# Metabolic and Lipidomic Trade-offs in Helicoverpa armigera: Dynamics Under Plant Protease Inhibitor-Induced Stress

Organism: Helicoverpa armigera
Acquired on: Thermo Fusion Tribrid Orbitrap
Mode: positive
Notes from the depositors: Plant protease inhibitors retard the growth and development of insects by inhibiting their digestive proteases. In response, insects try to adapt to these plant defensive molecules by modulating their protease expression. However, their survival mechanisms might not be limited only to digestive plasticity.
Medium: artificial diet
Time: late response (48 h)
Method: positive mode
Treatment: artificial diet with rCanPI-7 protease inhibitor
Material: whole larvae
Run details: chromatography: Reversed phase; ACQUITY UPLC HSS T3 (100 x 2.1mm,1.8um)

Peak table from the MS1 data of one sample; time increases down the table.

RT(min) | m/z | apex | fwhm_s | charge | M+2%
6.88 | 680.505 | 1.2e5 | 18 | 1 | -
6.88 | 637.438 | 1.2e5 | 13 | 1 | -
6.88 | 989.445 | 1.2e5 | 26 | 1 | -
6.88 | 523.356 | 1.2e5 | 16 | - | -
6.88 | 630.454 | 1.1e5 | 9 | - | -
6.88 | 631.451 | 1.1e5 | 15 | - | -
6.88 | 635.409 | 1.1e5 | 13 | 1 | -
6.88 | 794.490 | 1.1e5 | 11 | 1 | -
6.88 | 626.496 | 1.1e5 | 29 | 1 | -
6.88 | 611.463 | 9.9e4 | 15 | 1 | -
6.88 | 687.528 | 9.5e4 | 11 | 1 | -
6.88 | 373.230 | 9.4e4 | 13 | - | -
6.88 | 705.538 | 9.1e4 | 20 | 1 | -
6.88 | 745.531 | 9.0e4 | 11 | 1 | -
6.88 | 544.417 | 8.1e4 | 13 | - | -
6.88 | 640.512 | 8.1e4 | 16 | 1 | -
6.88 | 645.467 | 7.8e4 | 31 | 1 | -
6.88 | 792.474 | 7.4e4 | 13 | - | -
6.88 | 537.295 | 7.3e4 | 22 | - | -
6.88 | 810.522 | 6.8e4 | 28 | 1 | -
6.88 | 787.527 | 6.7e4 | 29 | - | -
6.88 | 545.338 | 6.2e4 | 11 | - | -
6.88 | 848.561 | 5.8e4 | 11 | - | -
6.88 | 816.473 | 5.6e4 | 11 | 1 | -
6.88 | 600.396 | 5.5e4 | 11 | - | -
6.88 | 749.502 | 5.5e4 | 7 | - | -
6.88 | 698.516 | 5.3e4 | 26 | - | -
6.88 | 826.516 | 5.2e4 | 11 | - | -
6.88 | 1057.432 | 5.2e4 | 22 | - | -
6.88 | 628.511 | 5.0e4 | 39 | - | -
6.88 | 339.152 | 4.8e4 | 20 | - | -
6.88 | 478.384 | 4.8e4 | 9 | - | -
6.88 | 627.457 | 4.5e4 | 31 | 1 | -
6.88 | 607.453 | 4.5e4 | 33 | - | -
6.88 | 808.506 | 4.5e4 | 24 | - | -
6.88 | 653.433 | 4.3e4 | 11 | - | -
6.91 | 669.466 | 9.6e4 | 26 | 1 | -
6.91 | 654.490 | 7.9e4 | 33 | - | -
6.91 | 312.324 | 6.2e4 | 18 | - | -
6.94 | 603.347 | 9.2e4 | 7 | 1 | -
6.94 | 684.537 | 8.7e4 | 51 | 1 | -
6.94 | 560.428 | 7.0e4 | 9 | - | -
6.97 | 500.464 | 4.2e5 | 15 | 1 | -
6.97 | 786.524 | 1.1e5 | 28 | - | -
6.97 | 662.495 | 5.4e4 | 24 | - | -
6.97 | 671.334 | 4.9e4 | 7 | - | -
7.00 | 426.464 | 1.3e5 | 17 | 1 | -
7.00 | 356.314 | 1.0e5 | 15 | - | -
7.04 | 457.285 | 1.3e5 | 18 | 1 | -
7.10 | 651.490 | 1.4e5 | 15 | 1 | -
7.10 | 597.445 | 7.3e4 | 29 | - | -
7.10 | 510.353 | 5.7e4 | 20 | - | -
7.13 | 838.552 | 1.1e6 | 15 | 1 | 13
7.13 | 365.339 | 9.0e5 | 15 | 1 | -
7.13 | 405.331 | 5.1e5 | 15 | 1 | -
7.13 | 544.360 | 1.6e5 | 17 | 1 | -
7.13 | 878.572 | 1.3e5 | 13 | 1 | -
7.13 | 673.473 | 1.0e5 | 11 | 1 | -
7.13 | 554.511 | 7.3e4 | 15 | - | -
7.13 | 883.528 | 5.6e4 | 11 | - | -
7.13 | 427.387 | 5.0e4 | 9 | - | -
7.13 | 906.539 | 5.0e4 | 20 | - | -
7.13 | 619.427 | 4.9e4 | 9 | - | -
7.13 | 704.005 | 4.4e4 | 9 | - | -
7.13 | 421.305 | 4.3e4 | 7 | - | -
7.16 | 329.318 | 3.6e5 | 13 | 1 | -
7.16 | 434.341 | 2.6e5 | 9 | 1 | -
7.16 | 542.318 | 1.7e5 | 26 | - | -
7.16 | 385.348 | 1.7e5 | 66 | - | -
7.16 | 347.328 | 1.5e5 | 15 | 1 | -
7.16 | 425.375 | 1.4e5 | 11 | - | -
7.16 | 544.334 | 1.4e5 | 13 | - | -
7.16 | 434.334 | 1.2e5 | 7 | - | -
7.16 | 651.417 | 1.2e5 | 9 | 1 | -
7.16 | 407.364 | 1.2e5 | 24 | 1 | -
7.16 | 759.497 | 9.5e4 | 13 | - | -
7.16 | 365.103 | 9.2e4 | 28 | - | -
7.16 | 465.367 | 7.1e4 | 18 | - | -
7.16 | 668.506 | 6.0e4 | 28 | - | -
7.16 | 571.432 | 5.7e4 | 11 | - | -
7.16 | 334.301 | 5.5e4 | 22 | - | -
7.16 | 278.891 | 4.9e4 | 28 | - | -
7.16 | 322.293 | 4.4e4 | 145 | - | -
7.16 | 282.277 | 4.4e4 | 44 | - | -
7.16 | 306.850 | 4.3e4 | 73 | - | -
7.19 | 257.225 | 5.2e5 | 13 | 1 | -
7.19 | 507.302 | 4.1e5 | 9 | 1 | -
7.19 | 283.240 | 4.0e5 | 13 | 1 | -
7.19 | 629.435 | 3.2e5 | 15 | 1 | -
7.19 | 461.371 | 2.5e5 | 11 | 1 | -
7.19 | 434.378 | 2.4e5 | 11 | - | -
7.19 | 434.344 | 2.4e5 | 13 | 1 | -
7.19 | 261.219 | 1.9e5 | 15 | - | -
7.19 | 259.240 | 1.8e5 | 13 | - | -
7.19 | 301.250 | 1.8e5 | 13 | - | -
7.19 | 243.209 | 1.4e5 | 13 | - | -
7.19 | 327.302 | 1.3e5 | 13 | - | -
7.19 | 448.375 | 1.2e5 | 9 | - | -
7.19 | 595.430 | 1.1e5 | 15 | 1 | -
7.19 | 828.532 | 9.9e4 | 35 | - | -
